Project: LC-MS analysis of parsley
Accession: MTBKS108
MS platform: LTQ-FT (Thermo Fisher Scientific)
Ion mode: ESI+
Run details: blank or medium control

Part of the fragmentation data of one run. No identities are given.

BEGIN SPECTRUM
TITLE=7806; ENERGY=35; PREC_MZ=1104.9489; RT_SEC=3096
Peak	mz	I(rel)
1	1086.367	100
2	1089.194	50
END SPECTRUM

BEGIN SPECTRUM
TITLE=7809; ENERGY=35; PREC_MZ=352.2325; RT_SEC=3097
Peak	mz	I(rel)
1	334.244	100
2	288.739	36
3	307.283	14
4	294.187	8
5	335.209	8
6	278.124	8
7	290.090	7
8	316.014	7
9	276.268	6
10	237.163	6
11	292.361	6
12	123.032	6
13	303.052	5
14	293.219	5
15	197.228	4
16	336.756	4
17	316.943	4
18	165.185	4
END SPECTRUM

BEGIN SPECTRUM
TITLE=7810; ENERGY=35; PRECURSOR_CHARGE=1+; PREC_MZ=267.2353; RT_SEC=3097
Peak	mz	I(rel)
1	249.079	100
2	209.050	47
3	123.015	24
4	169.045	22
5	109.133	19
6	251.052	17
7	225.091	16
8	149.138	14
9	249.999	14
10	234.797	13
11	206.958	11
12	161.018	11
13	231.140	10
14	127.109	9
15	208.060	8
16	185.094	8
17	221.101	8
18	139.162	7
END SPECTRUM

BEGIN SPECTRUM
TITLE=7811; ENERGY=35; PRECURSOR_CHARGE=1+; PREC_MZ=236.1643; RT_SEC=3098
Peak	mz	I(rel)
1	165.992	100
2	151.072	10
3	221.002	3
END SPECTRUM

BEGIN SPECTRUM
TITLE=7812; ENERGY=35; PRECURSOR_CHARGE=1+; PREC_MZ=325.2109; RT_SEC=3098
Peak	mz	I(rel)
1	269.262	100
2	268.120	39
3	307.193	9
END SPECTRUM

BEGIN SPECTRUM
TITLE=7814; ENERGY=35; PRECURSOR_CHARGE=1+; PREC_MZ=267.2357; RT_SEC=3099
Peak	mz	I(rel)
1	249.163	100
2	209.144	75
3	250.165	26
4	210.826	23
5	251.134	21
6	203.115	15
7	122.972	15
8	225.980	14
9	179.071	13
10	169.142	13
11	94.920	11
12	197.157	10
13	195.069	10
14	125.085	10
15	198.231	9
16	137.028	8
17	149.096	8
18	221.173	7
END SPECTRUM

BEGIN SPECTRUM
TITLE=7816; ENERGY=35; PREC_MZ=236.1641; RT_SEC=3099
Peak	mz	I(rel)
1	166.015	100
2	151.072	8
3	221.074	5
END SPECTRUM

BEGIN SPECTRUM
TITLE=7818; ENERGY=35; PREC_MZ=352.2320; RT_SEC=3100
Peak	mz	I(rel)
1	334.269	100
2	335.213	15
3	305.821	14
4	311.047	14
5	264.166	12
6	306.986	9
7	316.680	7
8	315.836	7
9	122.925	7
10	130.879	6
11	111.025	6
12	124.905	6
13	308.886	6
14	113.091	5
15	179.188	5
16	321.873	5
17	241.096	4
18	263.146	3
END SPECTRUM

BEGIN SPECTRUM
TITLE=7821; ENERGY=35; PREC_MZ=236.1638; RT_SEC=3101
Peak	mz	I(rel)
1	166.038	100
2	151.037	10
END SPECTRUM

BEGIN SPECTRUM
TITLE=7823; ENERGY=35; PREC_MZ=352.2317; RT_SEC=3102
Peak	mz	I(rel)
1	334.256	100
2	289.204	12
3	294.365	8
4	317.894	7
5	340.381	7
6	215.220	5
7	307.232	5
8	306.167	5
9	311.241	5
10	124.925	4
11	305.064	4
12	256.787	4
13	166.998	3
14	335.170	3
15	173.186	3
16	204.075	3
END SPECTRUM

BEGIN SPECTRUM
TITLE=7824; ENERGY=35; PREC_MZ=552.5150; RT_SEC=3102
Peak	mz	I(rel)
1	533.796	100
2	534.531	22
3	443.424	18
4	524.968	18
5	492.395	18
6	520.777	17
7	349.127	16
8	484.052	16
9	275.080	15
10	345.916	13
11	489.519	11
12	499.184	9
13	325.192	9
14	523.926	8
15	535.163	7
16	455.089	7
END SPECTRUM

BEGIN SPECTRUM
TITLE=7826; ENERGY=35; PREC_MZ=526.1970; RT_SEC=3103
Peak	mz	I(rel)
1	507.750	100
2	428.337	25
3	480.230	21
4	457.961	21
5	484.716	20
6	385.440	17
7	483.547	13
8	462.150	12
9	397.475	9
10	296.049	8
11	194.171	8
12	494.167	7
13	467.059	7
14	415.122	6
15	441.305	6
16	464.218	6
17	410.415	5
18	502.162	5
END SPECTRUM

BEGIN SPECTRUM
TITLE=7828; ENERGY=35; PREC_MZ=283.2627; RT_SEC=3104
Peak	mz	I(rel)
1	265.139	100
2	247.119	29
3	94.985	26
4	135.150	16
5	109.038	14
6	149.034	13
7	241.234	12
8	123.063	9
9	163.170	8
10	121.012	8
11	107.024	7
12	191.227	7
13	225.230	7
14	267.223	7
15	177.182	7
16	213.080	7
17	237.123	6
18	151.167	6
END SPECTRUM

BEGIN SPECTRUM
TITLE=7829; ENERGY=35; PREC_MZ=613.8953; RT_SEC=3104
Peak	mz	I(rel)
1	554.237	100
2	597.262	81
3	355.978	72
4	586.988	66
5	263.910	57
6	567.923	55
7	525.205	48
8	596.363	37
9	492.563	36
10	553.070	33
11	324.761	31
12	369.066	31
13	282.219	28
14	577.523	26
END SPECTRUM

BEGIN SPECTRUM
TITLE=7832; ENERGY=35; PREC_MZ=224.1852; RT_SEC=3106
Peak	mz	I(rel)
1	207.094	100
2	182.940	91
3	208.027	16
4	206.018	7
5	200.825	5
END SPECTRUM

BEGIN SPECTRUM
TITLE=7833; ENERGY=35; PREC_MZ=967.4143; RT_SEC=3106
Peak	mz	I(rel)
1	865.961	100
END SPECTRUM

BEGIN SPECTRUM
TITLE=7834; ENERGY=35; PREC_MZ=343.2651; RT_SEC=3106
Peak	mz	I(rel)
1	325.297	100
2	324.686	9
3	297.194	8
4	255.111	5
5	307.254	5
6	298.223	3
END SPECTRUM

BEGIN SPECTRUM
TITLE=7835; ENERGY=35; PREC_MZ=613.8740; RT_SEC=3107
Peak	mz	I(rel)
1	595.360	100
2	596.222	72
3	539.435	61
4	497.261	58
5	551.539	51
6	486.112	51
7	555.085	44
8	373.978	41
9	294.325	38
10	336.982	34
11	567.058	32
12	358.296	28
13	509.434	27
14	493.164	25
15	347.963	20
16	577.007	19
17	525.943	15
END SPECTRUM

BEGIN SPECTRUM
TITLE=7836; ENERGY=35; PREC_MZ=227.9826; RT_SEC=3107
Peak	mz	I(rel)
1	186.910	100
2	210.121	19
3	209.199	10
4	211.040	6
5	168.997	6
6	207.150	4
END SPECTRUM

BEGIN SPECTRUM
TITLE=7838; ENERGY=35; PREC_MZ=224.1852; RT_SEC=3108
Peak	mz	I(rel)
1	207.069	100
2	182.954	89
3	208.018	17
4	200.803	8
5	206.123	8
6	165.026	3
7	178.177	3
END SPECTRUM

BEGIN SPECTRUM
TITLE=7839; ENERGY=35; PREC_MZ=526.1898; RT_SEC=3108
Peak	mz	I(rel)
1	490.271	100
2	498.295	51
3	493.389	49
4	228.220	48
5	517.705	47
6	427.326	43
7	463.545	43
8	462.934	42
9	350.348	41
10	324.996	37
11	198.105	35
12	480.484	34
13	280.908	31
14	422.314	27
15	466.383	25
16	378.932	25
17	484.925	23
18	468.170	23
END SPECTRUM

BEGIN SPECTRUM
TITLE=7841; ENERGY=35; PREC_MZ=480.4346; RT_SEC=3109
Peak	mz	I(rel)
1	462.374	100
2	463.381	25
3	406.855	25
4	169.162	18
5	423.143	13
6	409.215	13
7	444.687	13
8	380.258	12
9	438.044	11
10	424.214	9
11	392.391	8
12	439.017	7
13	461.232	7
14	333.995	7
15	247.086	6
16	422.457	6
17	213.122	5
18	367.048	5
END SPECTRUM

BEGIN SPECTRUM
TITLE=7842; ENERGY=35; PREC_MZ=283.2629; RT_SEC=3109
Peak	mz	I(rel)
1	265.272	100
2	247.211	35
3	109.073	21
4	135.006	20
5	121.016	14
6	123.112	13
7	95.041	12
8	191.185	11
9	149.090	10
10	150.961	10
11	238.947	10
12	163.173	10
13	267.055	9
14	107.068	7
15	176.982	6
16	183.065	6
17	241.209	6
18	136.994	5
END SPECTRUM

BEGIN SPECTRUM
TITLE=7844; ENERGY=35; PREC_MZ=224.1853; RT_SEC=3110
Peak	mz	I(rel)
1	207.086	100
2	182.908	94
3	208.076	19
4	206.192	7
5	178.068	3
END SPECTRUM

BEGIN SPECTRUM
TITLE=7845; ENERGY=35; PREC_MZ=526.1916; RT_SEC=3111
Peak	mz	I(rel)
1	484.933	100
2	445.883	37
3	509.243	36
4	468.111	35
5	233.876	27
6	467.161	25
7	491.238	24
8	225.757	23
9	479.893	19
10	260.050	18
11	458.989	14
12	506.950	14
13	495.858	14
14	310.354	13
15	438.147	13
16	383.765	11
17	381.391	10
18	195.870	9
END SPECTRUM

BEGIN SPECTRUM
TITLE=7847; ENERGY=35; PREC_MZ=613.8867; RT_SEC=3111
Peak	mz	I(rel)
1	356.407	100
2	395.944	66
3	595.946	65
4	586.985	55
5	284.260	54
6	572.070	50
7	358.268	46
8	576.309	43
9	357.241	39
10	543.728	36
11	595.095	32
12	518.351	27
13	597.319	25
14	332.954	24
15	550.631	17
END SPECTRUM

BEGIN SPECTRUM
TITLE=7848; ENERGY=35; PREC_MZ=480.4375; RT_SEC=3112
Peak	mz	I(rel)
1	462.372	100
2	445.251	61
3	463.343	42
4	435.969	25
5	427.067	24
6	361.419	24
7	439.883	22
8	374.267	22
9	416.918	22
10	321.271	20
11	294.970	19
12	395.131	18
13	183.908	17
14	433.874	17
15	349.376	16
16	426.422	14
17	376.079	14
18	436.661	14
END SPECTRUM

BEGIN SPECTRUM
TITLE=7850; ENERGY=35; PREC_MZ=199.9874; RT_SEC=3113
Peak	mz	I(rel)
1	158.901	100
2	182.169	3
END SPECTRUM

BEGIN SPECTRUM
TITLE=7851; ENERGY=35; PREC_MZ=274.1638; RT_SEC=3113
Peak	mz	I(rel)
1	256.971	100
2	239.055	34
3	256.003	13
4	233.076	4
END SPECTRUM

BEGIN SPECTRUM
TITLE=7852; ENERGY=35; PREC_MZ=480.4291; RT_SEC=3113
Peak	mz	I(rel)
1	462.721	100
2	436.797	24
3	324.212	21
4	406.353	20
5	423.423	18
6	380.412	14
7	444.963	13
8	162.977	12
9	434.326	12
10	225.083	12
11	280.790	10
12	284.959	8
13	392.869	7
14	277.230	7
15	435.072	7
16	279.337	7
17	444.203	7
18	246.132	7
END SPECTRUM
